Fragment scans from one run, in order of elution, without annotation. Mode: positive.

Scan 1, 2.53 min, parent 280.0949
{124.088, 100%}
{204.045, 58%}
{108.045, 58%}
{156.012, 47%}
{92.050, 34%}
{213.114, 19%}
{186.034, 15%}
{125.090, 9%}
{122.072, 8%}
{205.048, 7%}
{110.060, 6%}
{95.061, 6%}
{109.048, 5%}
{157.016, 5%}
{125.074, 4%}
{123.079, 4%}
{93.055, 4%}
{214.118, 3%}
{206.041, 3%}
{280.094, 3%}
{107.060, 2%}
{158.010, 2%}

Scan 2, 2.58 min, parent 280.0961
{124.088, 100%}
{108.045, 62%}
{204.045, 58%}
{156.013, 44%}
{92.050, 38%}
{213.115, 19%}
{186.035, 13%}
{125.090, 10%}
{122.072, 7%}
{205.048, 5%}
{95.061, 5%}
{110.061, 5%}
{109.048, 4%}
{93.055, 4%}
{157.015, 4%}
{125.073, 4%}
{123.079, 4%}
{214.119, 3%}
{120.056, 3%}
{280.096, 2%}
{206.042, 2%}
{80.050, 2%}

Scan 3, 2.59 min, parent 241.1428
{241.144, 100%}
{110.976, 88%}
{128.987, 85%}
{146.997, 61%}
{98.976, 41%}
{126.057, 34%}
{165.008, 26%}
{217.075, 20%}
{76.928, 15%}
{199.062, 15%}
{74.931, 13%}
{175.125, 12%}
{116.988, 12%}
{133.077, 11%}
{182.996, 11%}
{81.035, 11%}
{124.993, 11%}
{195.090, 10%}
{189.044, 10%}
{235.049, 10%}
{146.953, 9%}
{207.057, 9%}

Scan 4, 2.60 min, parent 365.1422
{363.165, 100%}
{305.159, 33%}
{347.173, 5%}
{306.163, 5%}
{261.067, 3%}
{335.050, 3%}
{303.119, 2%}
{348.226, 2%}
{343.146, 2%}
{313.134, 2%}
{348.181, 2%}
{229.077, 2%}
{323.149, 2%}
{249.064, 2%}
{150.096, 2%}
{163.032, 2%}
{323.240, 2%}
{247.086, 2%}
{251.085, 2%}
{233.072, 2%}
{136.081, 2%}
{363.070, 2%}

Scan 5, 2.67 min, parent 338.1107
{338.110, 100%}
{192.143, 80%}
{174.131, 60%}
{164.073, 58%}
{191.120, 53%}
{234.125, 47%}
{120.081, 47%}
{134.099, 44%}
{321.177, 40%}
{216.114, 38%}
{318.189, 35%}
{336.180, 35%}
{217.079, 33%}
{311.149, 32%}
{319.208, 31%}
{107.050, 31%}
{180.104, 31%}
{258.966, 30%}
{147.091, 30%}
{201.008, 30%}
{319.171, 30%}
{320.191, 30%}

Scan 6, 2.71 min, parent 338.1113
{338.110, 100%}
{192.141, 49%}
{107.052, 34%}
{258.964, 34%}
{120.082, 33%}
{150.094, 32%}
{336.232, 32%}
{164.073, 30%}
{136.076, 28%}
{336.169, 27%}
{110.063, 25%}
{149.062, 25%}
{319.206, 25%}
{150.059, 24%}
{177.103, 24%}
{146.090, 24%}
{166.088, 24%}
{302.213, 23%}
{294.922, 23%}
{194.117, 23%}
{95.051, 21%}
{175.082, 21%}

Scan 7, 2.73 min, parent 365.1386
{365.139, 100%}
{151.077, 19%}
{120.082, 17%}
{136.077, 15%}
{303.137, 11%}
{348.182, 10%}
{211.077, 10%}
{204.122, 10%}
{363.191, 9%}
{221.130, 9%}
{149.062, 9%}
{105.044, 8%}
{217.158, 8%}
{347.164, 8%}
{193.099, 8%}
{84.083, 7%}
{119.050, 7%}
{137.060, 7%}
{165.099, 7%}
{231.095, 7%}
{105.070, 7%}
{243.058, 6%}

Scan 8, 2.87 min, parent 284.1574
{265.144, 100%}
{284.157, 32%}
{266.147, 17%}
{282.177, 8%}
{265.194, 7%}
{282.140, 7%}
{247.135, 7%}
{264.162, 5%}
{241.036, 5%}
{84.082, 4%}
{205.133, 4%}
{136.078, 4%}
{195.060, 4%}
{81.071, 4%}
{229.079, 4%}
{99.045, 3%}
{220.143, 3%}
{247.181, 3%}
{131.086, 3%}
{198.057, 3%}
{225.112, 3%}
{177.007, 3%}

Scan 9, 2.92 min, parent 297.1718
{297.172, 100%}
{279.173, 24%}
{261.163, 18%}
{142.124, 17%}
{231.056, 15%}
{249.068, 15%}
{295.075, 12%}
{295.157, 11%}
{213.048, 10%}
{233.168, 9%}
{237.163, 9%}
{128.108, 8%}
{222.081, 8%}
{219.154, 6%}
{233.972, 5%}
{251.180, 5%}
{258.965, 5%}
{191.157, 5%}
{295.120, 4%}
{137.063, 4%}
{110.066, 4%}
{159.069, 4%}

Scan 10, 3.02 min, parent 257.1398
{240.200, 100%}
{217.078, 55%}
{235.089, 36%}
{199.069, 36%}
{257.138, 33%}
{234.953, 24%}
{222.188, 20%}
{81.071, 17%}
{133.104, 16%}
{119.086, 13%}
{233.070, 13%}
{241.202, 13%}
{231.062, 12%}
{205.080, 12%}
{93.061, 11%}
{130.053, 11%}
{181.058, 11%}
{114.092, 10%}
{177.056, 10%}
{84.045, 10%}
{161.096, 10%}
{165.092, 10%}

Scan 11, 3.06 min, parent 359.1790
{235.089, 100%}
{217.078, 88%}
{199.067, 28%}
{236.093, 8%}
{181.057, 7%}
{163.079, 6%}
{218.082, 5%}
{105.034, 5%}
{233.073, 4%}
{359.178, 4%}
{215.064, 4%}
{253.100, 2%}
{357.188, 2%}
{200.068, 2%}
{164.078, 2%}
{237.094, 1%}
{197.051, 1%}
{120.082, 1%}
{116.073, 1%}

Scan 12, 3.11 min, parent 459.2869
{294.166, 100%}
{89.061, 69%}
{133.088, 67%}
{295.169, 36%}
{253.108, 28%}
{212.110, 22%}
{227.128, 22%}
{253.145, 19%}
{170.099, 16%}
{177.116, 15%}
{457.234, 13%}
{184.114, 12%}
{457.304, 12%}
{249.117, 11%}
{206.121, 9%}
{233.076, 9%}
{255.121, 7%}
{167.073, 7%}
{459.280, 7%}
{90.065, 7%}
{254.149, 6%}
{213.114, 6%}

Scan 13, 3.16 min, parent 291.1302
{291.129, 100%}
{207.058, 53%}
{139.054, 51%}
{269.120, 50%}
{251.086, 43%}
{163.030, 41%}
{161.068, 35%}
{215.026, 35%}
{181.042, 32%}
{247.107, 27%}
{197.016, 27%}
{277.102, 26%}
{148.060, 25%}
{233.074, 23%}
{126.047, 23%}
{225.091, 23%}
{189.046, 21%}
{145.020, 17%}
{203.079, 16%}
{166.060, 16%}
{160.059, 15%}
{179.007, 15%}

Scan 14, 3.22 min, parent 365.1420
{365.144, 100%}
{348.222, 66%}
{167.073, 46%}
{181.053, 26%}
{349.171, 25%}
{330.212, 18%}
{133.070, 18%}
{363.192, 18%}
{351.220, 16%}
{349.211, 16%}
{247.093, 15%}
{119.085, 14%}
{363.238, 13%}
{107.051, 13%}
{180.105, 13%}
{137.062, 12%}
{257.196, 12%}
{159.119, 11%}
{331.215, 10%}
{227.063, 10%}
{132.083, 10%}
{231.092, 9%}

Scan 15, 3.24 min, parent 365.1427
{365.144, 100%}
{348.221, 55%}
{167.074, 55%}
{349.209, 30%}
{181.053, 26%}
{345.184, 24%}
{257.195, 21%}
{349.171, 19%}
{120.083, 18%}
{123.048, 17%}
{93.070, 14%}
{347.196, 14%}
{121.069, 13%}
{363.190, 13%}
{176.110, 13%}
{225.073, 13%}
{159.119, 13%}
{133.068, 13%}
{346.193, 13%}
{121.104, 12%}
{249.113, 12%}
{247.089, 12%}

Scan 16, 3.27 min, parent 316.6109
{149.062, 100%}
{105.035, 31%}
{167.074, 21%}
{98.976, 15%}
{249.119, 15%}
{187.078, 14%}
{181.054, 13%}
{159.087, 10%}
{150.066, 9%}
{110.978, 9%}
{128.988, 8%}
{146.999, 6%}
{204.083, 6%}
{219.105, 6%}
{107.051, 6%}
{151.042, 5%}
{232.031, 5%}
{189.012, 5%}
{116.988, 5%}
{229.044, 4%}
{159.002, 4%}
{314.215, 4%}

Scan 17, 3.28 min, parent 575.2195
{575.220, 100%}
{572.332, 51%}
{249.117, 11%}
{573.334, 11%}
{571.331, 8%}
{181.053, 5%}
{250.119, 4%}
{337.109, 3%}
{495.164, 3%}
{167.073, 3%}
{365.145, 3%}
{293.147, 2%}
{573.262, 2%}
{265.147, 2%}
{180.106, 2%}
{319.111, 2%}
{560.193, 2%}
{307.159, 2%}
{251.127, 2%}
{133.088, 1%}
{285.163, 1%}
{151.041, 1%}

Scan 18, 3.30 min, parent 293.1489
{293.149, 100%}
{207.058, 80%}
{251.084, 73%}
{277.101, 54%}
{163.030, 46%}
{233.074, 45%}
{271.137, 41%}
{161.069, 34%}
{181.043, 31%}
{183.082, 29%}
{145.021, 23%}
{189.048, 22%}
{249.122, 22%}
{174.076, 20%}
{205.096, 20%}
{196.090, 17%}
{227.108, 17%}
{225.071, 13%}
{119.004, 11%}
{100.992, 10%}
{197.018, 10%}
{139.053, 9%}

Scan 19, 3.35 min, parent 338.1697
{335.663, 100%}
{207.060, 56%}
{161.068, 50%}
{338.168, 49%}
{319.205, 38%}
{105.035, 35%}
{251.084, 35%}
{233.075, 29%}
{336.161, 28%}
{180.106, 25%}
{314.150, 25%}
{214.113, 25%}
{278.106, 23%}
{193.072, 23%}
{277.103, 23%}
{320.226, 22%}
{336.227, 22%}
{95.087, 22%}
{320.196, 22%}
{174.076, 20%}
{150.096, 20%}
{148.059, 20%}

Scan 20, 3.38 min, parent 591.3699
{133.089, 100%}
{89.062, 81%}
{267.162, 65%}
{331.169, 43%}
{177.116, 40%}
{329.155, 39%}
{363.130, 27%}
{365.146, 26%}
{347.164, 20%}
{351.188, 19%}
{182.085, 13%}
{319.113, 13%}
{589.291, 12%}
{330.156, 11%}
{180.104, 10%}
{287.138, 9%}
{87.045, 9%}
{345.123, 9%}
{285.136, 9%}
{268.167, 8%}
{325.204, 8%}
{137.062, 7%}

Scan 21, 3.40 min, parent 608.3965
{267.162, 100%}
{347.165, 97%}
{365.145, 49%}
{133.089, 31%}
{363.130, 30%}
{285.137, 20%}
{89.062, 20%}
{381.141, 15%}
{177.116, 13%}
{268.166, 13%}
{348.167, 11%}
{319.114, 10%}
{345.185, 10%}
{366.150, 8%}
{180.107, 7%}
{291.124, 6%}
{287.116, 6%}
{591.367, 6%}
{367.217, 6%}
{349.168, 6%}
{563.193, 5%}
{364.134, 5%}

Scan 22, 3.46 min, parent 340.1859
{337.679, 100%}
{340.187, 64%}
{105.036, 63%}
{207.059, 59%}
{163.080, 50%}
{233.076, 46%}
{251.085, 44%}
{164.076, 41%}
{338.180, 36%}
{163.032, 36%}
{338.116, 35%}
{315.663, 35%}
{277.101, 33%}
{123.047, 32%}
{181.054, 31%}
{89.060, 30%}
{240.086, 28%}
{337.181, 27%}
{136.080, 26%}
{161.069, 25%}
{278.105, 24%}
{189.049, 22%}

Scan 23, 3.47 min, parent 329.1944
{149.064, 100%}
{309.066, 60%}
{263.085, 51%}
{245.076, 44%}
{105.036, 37%}
{291.055, 30%}
{237.098, 28%}
{247.091, 27%}
{227.061, 27%}
{219.087, 25%}
{167.075, 23%}
{327.230, 17%}
{123.048, 15%}
{253.038, 15%}
{229.082, 14%}
{327.186, 14%}
{137.061, 14%}
{188.074, 13%}
{281.191, 13%}
{191.104, 12%}
{180.105, 11%}
{279.071, 11%}

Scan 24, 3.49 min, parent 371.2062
{369.232, 100%}
{99.047, 28%}
{245.075, 27%}
{349.192, 27%}
{170.063, 24%}
{133.089, 24%}
{351.225, 21%}
{89.062, 21%}
{347.176, 21%}
{305.164, 18%}
{87.045, 17%}
{263.086, 16%}
{137.063, 16%}
{149.064, 15%}
{261.137, 15%}
{287.150, 15%}
{211.099, 14%}
{331.180, 12%}
{303.147, 12%}
{69.034, 12%}
{227.067, 10%}
{371.210, 10%}

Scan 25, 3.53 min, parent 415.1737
{263.087, 100%}
{245.076, 99%}
{227.065, 37%}
{264.091, 11%}
{246.079, 11%}
{209.054, 7%}
{415.175, 6%}
{281.098, 6%}
{189.048, 5%}
{171.037, 3%}
{228.068, 3%}
{265.091, 2%}
{207.059, 2%}
{413.265, 2%}
{247.078, 1%}
{153.025, 1%}
{247.187, 1%}
{122.099, 1%}

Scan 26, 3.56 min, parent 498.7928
{497.175, 100%}
{107.052, 72%}
{133.089, 29%}
{187.116, 21%}
{393.218, 20%}
{476.250, 18%}
{89.062, 18%}
{261.137, 17%}
{268.105, 17%}
{133.068, 17%}
{349.192, 15%}
{305.165, 13%}
{217.110, 13%}
{281.162, 13%}
{437.246, 10%}
{147.084, 10%}
{173.084, 10%}
{155.074, 9%}
{111.046, 8%}
{477.246, 8%}
{437.151, 8%}
{476.754, 7%}

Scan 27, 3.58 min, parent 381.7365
{133.089, 100%}
{89.062, 93%}
{251.088, 57%}
{107.052, 55%}
{177.118, 46%}
{207.059, 42%}
{359.192, 40%}
{277.103, 40%}
{233.076, 37%}
{380.214, 24%}
{180.109, 24%}
{321.132, 21%}
{144.080, 20%}
{218.105, 20%}
{240.119, 19%}
{379.215, 19%}
{379.189, 18%}
{359.691, 17%}
{159.002, 16%}
{262.137, 16%}
{249.122, 16%}
{189.048, 15%}

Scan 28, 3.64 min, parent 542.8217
{133.090, 100%}
{89.062, 85%}
{349.192, 52%}
{393.221, 49%}
{520.280, 49%}
{261.139, 44%}
{305.165, 41%}
{217.111, 36%}
{437.248, 36%}
{177.117, 30%}
{155.075, 26%}
{520.782, 26%}
{521.277, 24%}
{243.129, 21%}
{87.046, 21%}
{111.047, 21%}
{199.103, 20%}
{173.084, 20%}
{277.104, 17%}
{287.157, 16%}
{137.064, 16%}
{337.116, 15%}

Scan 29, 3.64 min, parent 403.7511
{133.090, 100%}
{89.062, 96%}
{177.118, 47%}
{251.088, 29%}
{381.205, 28%}
{277.103, 27%}
{207.062, 21%}
{144.082, 18%}
{233.079, 18%}
{218.104, 17%}
{221.146, 17%}
{262.131, 15%}
{102.071, 14%}
{240.122, 12%}
{401.209, 12%}
{163.032, 11%}
{166.096, 11%}
{180.106, 10%}
{174.078, 10%}
{196.093, 10%}
{163.082, 10%}
{87.047, 10%}

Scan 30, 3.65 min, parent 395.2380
{89.062, 100%}
{272.136, 72%}
{133.090, 72%}
{393.204, 34%}
{177.117, 32%}
{393.236, 32%}
{180.107, 25%}
{73.031, 23%}
{105.035, 22%}
{215.030, 18%}
{149.066, 16%}
{197.019, 16%}
{163.079, 15%}
{144.083, 14%}
{230.077, 13%}
{343.102, 13%}
{273.139, 12%}
{267.086, 12%}
{375.198, 12%}
{133.069, 11%}
{216.128, 11%}
{80.058, 10%}

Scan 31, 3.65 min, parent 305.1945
{180.107, 100%}
{138.095, 23%}
{124.079, 21%}
{245.172, 20%}
{166.091, 17%}
{108.083, 14%}
{120.084, 9%}
{95.088, 9%}
{162.096, 8%}
{181.111, 8%}
{121.092, 7%}
{167.098, 6%}
{152.075, 5%}
{110.099, 3%}
{134.063, 3%}
{122.099, 3%}
{154.128, 3%}
{217.176, 2%}
{168.105, 2%}
{305.196, 2%}
{246.175, 2%}
{150.096, 2%}

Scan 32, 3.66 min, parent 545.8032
{545.804, 100%}
{542.794, 99%}
{337.114, 45%}
{542.293, 43%}
{543.295, 40%}
{393.221, 19%}
{349.193, 16%}
{543.797, 16%}
{305.166, 14%}
{133.090, 13%}
{437.247, 13%}
{89.062, 12%}
{261.138, 11%}
{217.111, 11%}
{233.084, 10%}
{338.118, 8%}
{520.780, 8%}
{544.294, 8%}
{180.107, 6%}
{521.277, 6%}
{173.083, 5%}
{481.275, 5%}

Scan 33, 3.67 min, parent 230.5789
{105.037, 100%}
{215.030, 72%}
{197.018, 57%}
{149.065, 52%}
{179.008, 33%}
{160.996, 17%}
{95.052, 12%}
{106.041, 11%}
{77.041, 9%}
{216.033, 7%}
{163.034, 7%}
{150.068, 6%}
{198.022, 5%}
{117.005, 4%}
{181.045, 3%}
{180.011, 3%}
{145.022, 3%}
{119.005, 2%}
{100.993, 2%}
{137.016, 2%}
{56.968, 1%}
{166.000, 1%}

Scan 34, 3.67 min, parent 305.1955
{180.108, 100%}
{138.095, 22%}
{245.173, 20%}
{124.079, 19%}
{166.091, 16%}
{108.084, 14%}
{95.088, 10%}
{181.111, 9%}
{120.084, 8%}
{121.091, 6%}
{162.096, 6%}
{167.098, 4%}
{168.106, 4%}
{217.177, 3%}
{122.099, 2%}
{231.133, 2%}
{110.100, 2%}
{246.177, 2%}
{148.082, 2%}
{152.076, 2%}
{305.195, 2%}
{134.101, 2%}

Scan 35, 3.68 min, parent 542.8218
{181.055, 100%}
{133.090, 79%}
{89.062, 64%}
{337.115, 59%}
{393.221, 36%}
{177.118, 31%}
{155.074, 29%}
{437.249, 28%}
{349.194, 27%}
{185.087, 26%}
{520.280, 25%}
{261.139, 22%}
{305.167, 20%}
{217.110, 19%}
{111.047, 19%}
{87.047, 18%}
{230.078, 17%}
{331.052, 17%}
{199.102, 15%}
{233.084, 15%}
{481.277, 15%}
{105.037, 15%}

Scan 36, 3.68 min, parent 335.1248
{230.078, 100%}
{105.037, 89%}
{215.030, 57%}
{285.074, 50%}
{197.018, 41%}
{267.062, 38%}
{179.007, 25%}
{163.033, 21%}
{149.065, 19%}
{207.061, 15%}
{181.044, 13%}
{160.996, 13%}
{225.072, 9%}
{145.022, 9%}
{249.052, 7%}
{106.040, 6%}
{216.033, 5%}
{268.066, 4%}
{286.077, 4%}
{233.040, 3%}
{198.023, 3%}
{231.080, 3%}

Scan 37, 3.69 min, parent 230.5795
{105.037, 100%}
{215.030, 65%}
{149.065, 55%}
{197.019, 49%}
{179.008, 30%}
{160.996, 14%}
{106.041, 12%}
{95.052, 11%}
{77.041, 8%}
{150.068, 7%}
{216.034, 7%}
{163.033, 5%}
{198.023, 5%}
{117.005, 3%}
{180.011, 3%}
{181.043, 3%}
{145.023, 3%}
{119.006, 2%}
{100.995, 2%}
{137.016, 2%}
{162.001, 1%}
{219.022, 1%}

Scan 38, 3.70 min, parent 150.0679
{105.038, 100%}
{95.052, 27%}
{77.041, 21%}
{106.042, 8%}
{96.055, 2%}
{150.068, 2%}
{78.045, 2%}

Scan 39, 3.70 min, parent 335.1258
{230.078, 100%}
{105.037, 85%}
{215.030, 60%}
{285.074, 49%}
{197.019, 42%}
{267.063, 38%}
{179.008, 24%}
{163.033, 21%}
{149.065, 19%}
{207.061, 16%}
{181.044, 14%}
{160.997, 12%}
{225.072, 10%}
{145.022, 9%}
{249.051, 8%}
{106.040, 6%}
{286.077, 5%}
{216.033, 5%}
{268.067, 4%}
{198.023, 4%}
{231.080, 3%}
{95.052, 3%}

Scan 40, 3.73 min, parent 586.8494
{133.090, 100%}
{89.062, 69%}
{177.118, 37%}
{393.221, 30%}
{437.249, 29%}
{349.194, 28%}
{305.166, 25%}
{261.139, 24%}
{155.076, 22%}
{217.112, 21%}
{564.309, 19%}
{199.103, 18%}
{243.131, 17%}
{87.047, 16%}
{287.158, 16%}
{111.047, 15%}
{481.275, 14%}
{195.129, 13%}
{239.157, 12%}
{137.064, 11%}
{331.186, 10%}
{565.303, 10%}

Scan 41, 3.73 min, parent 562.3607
{133.090, 100%}
{89.062, 66%}
{180.108, 43%}
{437.249, 37%}
{393.223, 35%}
{177.118, 35%}
{349.192, 31%}
{305.167, 29%}
{261.139, 22%}
{87.047, 20%}
{481.276, 20%}
{155.076, 19%}
{217.112, 18%}
{351.189, 18%}
{111.048, 15%}
{195.129, 14%}
{525.304, 13%}
{243.129, 13%}
{287.157, 13%}
{199.102, 12%}
{542.294, 12%}
{239.155, 11%}

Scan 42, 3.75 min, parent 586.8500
{133.090, 100%}
{89.062, 74%}
{393.222, 39%}
{437.249, 36%}
{177.118, 33%}
{305.166, 30%}
{349.194, 30%}
{261.139, 25%}
{481.275, 21%}
{217.112, 19%}
{87.046, 19%}
{155.075, 17%}
{111.047, 14%}
{243.129, 14%}
{564.308, 13%}
{199.103, 13%}
{287.158, 13%}
{239.157, 11%}
{195.129, 10%}
{137.064, 10%}
{525.302, 9%}
{331.185, 9%}

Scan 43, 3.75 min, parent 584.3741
{133.090, 100%}
{89.062, 64%}
{437.249, 39%}
{393.221, 37%}
{177.118, 36%}
{349.194, 30%}
{305.166, 27%}
{261.139, 26%}
{481.277, 23%}
{217.112, 20%}
{155.076, 18%}
{287.158, 16%}
{87.047, 16%}
{243.131, 15%}
{111.047, 14%}
{239.156, 14%}
{199.103, 13%}
{564.308, 13%}
{195.129, 12%}
{283.184, 11%}
{331.185, 11%}
{137.064, 10%}

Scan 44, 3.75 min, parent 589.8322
{589.832, 100%}
{586.823, 67%}
{586.321, 43%}
{587.324, 25%}
{393.221, 22%}
{437.249, 20%}
{133.090, 19%}
{349.194, 18%}
{89.062, 17%}
{305.167, 14%}
{481.276, 13%}
{261.139, 13%}
{587.826, 9%}
{217.111, 9%}
{525.303, 6%}
{588.321, 6%}
{177.118, 6%}
{565.302, 5%}
{438.252, 4%}
{173.084, 4%}
{155.075, 4%}
{87.046, 4%}

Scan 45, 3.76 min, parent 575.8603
{133.090, 100%}
{89.062, 75%}
{365.147, 35%}
{177.118, 30%}
{437.249, 25%}
{393.221, 22%}
{180.108, 21%}
{349.194, 21%}
{87.047, 21%}
{111.047, 20%}
{155.075, 17%}
{261.139, 17%}
{243.130, 16%}
{305.167, 16%}
{481.275, 15%}
{239.157, 13%}
{131.074, 11%}
{137.064, 11%}
{287.157, 11%}
{217.111, 10%}
{195.129, 9%}
{113.064, 9%}

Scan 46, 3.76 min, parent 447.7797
{133.090, 100%}
{89.062, 83%}
{177.118, 51%}
{180.108, 49%}
{102.071, 20%}
{124.084, 19%}
{144.082, 18%}
{445.247, 18%}
{207.061, 14%}
{166.092, 14%}
{233.084, 13%}
{175.094, 12%}
{221.145, 12%}
{251.089, 12%}
{80.056, 10%}
{425.231, 10%}
{168.107, 10%}
{301.107, 9%}
{277.105, 9%}
{247.097, 9%}
{146.098, 8%}
{87.047, 8%}

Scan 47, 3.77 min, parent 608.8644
{133.090, 100%}
{89.062, 69%}
{177.118, 34%}
{437.249, 33%}
{393.221, 31%}
{349.194, 24%}
{305.167, 24%}
{481.276, 21%}
{261.139, 21%}
{155.075, 17%}
{217.112, 17%}
{87.047, 17%}
{243.130, 15%}
{287.158, 14%}
{586.322, 13%}
{199.102, 13%}
{111.047, 12%}
{239.157, 11%}
{137.064, 11%}
{331.185, 10%}
{525.304, 9%}
{195.129, 9%}

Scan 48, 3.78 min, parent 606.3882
{133.090, 100%}
{89.062, 61%}
{177.118, 37%}
{437.249, 32%}
{393.221, 30%}
{349.194, 27%}
{261.140, 23%}
{305.167, 23%}
{481.277, 22%}
{155.075, 18%}
{87.047, 16%}
{217.112, 15%}
{243.130, 15%}
{287.158, 13%}
{111.047, 13%}
{199.103, 13%}
{239.156, 12%}
{331.187, 11%}
{195.129, 10%}
{137.064, 10%}
{586.321, 10%}
{525.303, 9%}

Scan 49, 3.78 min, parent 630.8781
{133.090, 100%}
{89.062, 65%}
{177.118, 36%}
{437.250, 30%}
{393.222, 29%}
{349.194, 24%}
{481.277, 22%}
{261.139, 19%}
{305.167, 19%}
{155.075, 16%}
{87.047, 15%}
{287.159, 14%}
{525.303, 13%}
{111.047, 13%}
{243.131, 12%}
{217.112, 12%}
{239.157, 12%}
{199.103, 11%}
{137.064, 10%}
{283.185, 10%}
{331.186, 10%}
{375.212, 9%}

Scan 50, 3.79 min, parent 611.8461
{611.846, 100%}
{608.837, 65%}
{608.335, 57%}
{609.337, 29%}
{393.222, 18%}
{437.249, 18%}
{133.090, 16%}
{89.062, 15%}
{349.194, 14%}
{305.167, 13%}
{481.277, 12%}
{261.139, 10%}
{609.839, 9%}
{217.112, 7%}
{525.304, 6%}
{610.335, 6%}
{177.118, 5%}
{438.253, 4%}
{87.047, 4%}
{173.085, 4%}
{586.323, 3%}
{394.225, 3%}

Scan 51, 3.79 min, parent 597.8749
{133.090, 100%}
{89.062, 71%}
{177.118, 38%}
{437.247, 23%}
{393.221, 22%}
{87.047, 19%}
{155.076, 19%}
{111.047, 19%}
{349.194, 19%}
{481.276, 18%}
{261.139, 17%}
{239.157, 15%}
{243.131, 15%}
{305.167, 14%}
{287.158, 13%}
{217.112, 13%}
{195.129, 12%}
{137.064, 12%}
{199.102, 12%}
{180.108, 12%}
{175.103, 11%}
{283.182, 10%}

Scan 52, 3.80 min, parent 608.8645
{133.090, 100%}
{89.062, 69%}
{437.249, 34%}
{177.118, 33%}
{393.222, 31%}
{481.277, 24%}
{349.194, 24%}
{305.167, 22%}
{87.047, 20%}
{261.140, 18%}
{155.075, 16%}
{217.112, 14%}
{111.048, 13%}
{525.303, 13%}
{239.156, 12%}
{287.158, 12%}
{195.129, 12%}
{243.131, 10%}
{283.185, 10%}
{199.103, 10%}
{137.064, 9%}
{331.185, 8%}

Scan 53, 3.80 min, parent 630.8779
{133.090, 100%}
{89.063, 61%}
{177.118, 38%}
{437.249, 25%}
{393.222, 23%}
{349.194, 21%}
{305.167, 20%}
{261.140, 18%}
{481.277, 18%}
{155.076, 17%}
{87.047, 14%}
{243.130, 14%}
{287.158, 14%}
{217.112, 13%}
{199.102, 12%}
{239.157, 12%}
{283.185, 10%}
{195.129, 10%}
{331.186, 10%}
{111.047, 10%}
{131.075, 9%}
{137.064, 9%}

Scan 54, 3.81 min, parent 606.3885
{133.090, 100%}
{89.062, 65%}
{177.118, 34%}
{437.249, 32%}
{393.222, 28%}
{481.276, 25%}
{349.195, 22%}
{305.166, 18%}
{87.047, 18%}
{261.138, 18%}
{155.075, 15%}
{239.157, 13%}
{111.048, 13%}
{287.158, 12%}
{217.112, 12%}
{525.306, 12%}
{131.075, 10%}
{243.131, 10%}
{283.184, 10%}
{137.064, 9%}
{199.102, 9%}
{195.129, 9%}

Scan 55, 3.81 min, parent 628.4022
{133.090, 100%}
{89.062, 60%}
{177.118, 36%}
{393.222, 28%}
{437.249, 28%}
{349.194, 23%}
{481.277, 20%}
{305.167, 19%}
{261.140, 19%}
{155.075, 16%}
{287.158, 15%}
{87.047, 14%}
{243.130, 13%}
{199.103, 13%}
{283.184, 12%}
{217.112, 11%}
{111.048, 11%}
{239.157, 11%}
{525.305, 11%}
{195.129, 10%}
{137.064, 10%}
{331.186, 9%}

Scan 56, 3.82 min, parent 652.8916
{133.090, 100%}
{89.062, 58%}
{177.118, 38%}
{437.248, 27%}
{393.222, 22%}
{481.277, 22%}
{349.194, 19%}
{305.167, 17%}
{261.139, 16%}
{155.075, 16%}
{525.305, 13%}
{337.115, 13%}
{287.157, 12%}
{239.156, 12%}
{283.185, 12%}
{243.130, 11%}
{87.046, 11%}
{331.185, 11%}
{199.103, 10%}
{195.130, 9%}
{217.112, 9%}
{375.212, 9%}

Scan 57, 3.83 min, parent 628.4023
{133.090, 100%}
{89.062, 64%}
{177.118, 37%}
{437.249, 32%}
{393.222, 29%}
{481.278, 25%}
{349.195, 22%}
{305.167, 21%}
{261.140, 18%}
{155.076, 14%}
{287.158, 14%}
{87.047, 14%}
{525.305, 13%}
{243.130, 12%}
{217.112, 12%}
{331.185, 11%}
{239.157, 11%}
{199.103, 11%}
{111.047, 10%}
{283.184, 9%}
{195.129, 9%}
{137.064, 8%}

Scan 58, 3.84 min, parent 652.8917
{133.090, 100%}
{89.062, 59%}
{177.118, 38%}
{437.249, 24%}
{393.223, 21%}
{305.167, 18%}
{349.194, 18%}
{481.277, 18%}
{155.075, 16%}
{87.047, 15%}
{261.140, 14%}
{287.158, 12%}
{243.131, 11%}
{111.047, 11%}
{199.103, 11%}
{525.306, 10%}
{239.157, 10%}
{331.185, 10%}
{137.064, 10%}
{217.112, 9%}
{283.184, 9%}
{375.213, 9%}

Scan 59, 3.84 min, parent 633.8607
{633.860, 100%}
{630.852, 58%}
{630.350, 56%}
{133.090, 24%}
{631.353, 24%}
{437.250, 20%}
{89.063, 17%}
{481.277, 17%}
{393.222, 16%}
{349.195, 15%}
{305.167, 11%}
{525.305, 10%}
{631.853, 9%}
{261.140, 9%}
{217.112, 7%}
{177.118, 7%}
{344.185, 5%}
{287.158, 5%}
{87.047, 5%}
{632.350, 5%}
{438.254, 4%}
{111.047, 4%}

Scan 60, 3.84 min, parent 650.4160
{133.090, 100%}
{89.062, 56%}
{177.118, 39%}
{437.249, 26%}
{393.222, 22%}
{349.194, 21%}
{481.276, 20%}
{305.167, 18%}
{261.139, 15%}
{155.075, 14%}
{525.304, 12%}
{287.159, 12%}
{243.131, 12%}
{337.116, 12%}
{87.047, 12%}
{239.157, 11%}
{199.103, 11%}
{111.048, 11%}
{331.186, 11%}
{283.184, 11%}
{217.112, 10%}
{195.129, 8%}

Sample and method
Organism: Homo sapiens
Acquired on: impact
Sample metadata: clinical group: type 1 diabetes; method: C18 reverse phase, positive ESI, Bruker Maxis Impact; extract: methanol-water (1:1); material: feces
Study: SEED Grants - - Fecal
Keywords: GNPS, SEED Grants, Metabolomics, Fecal
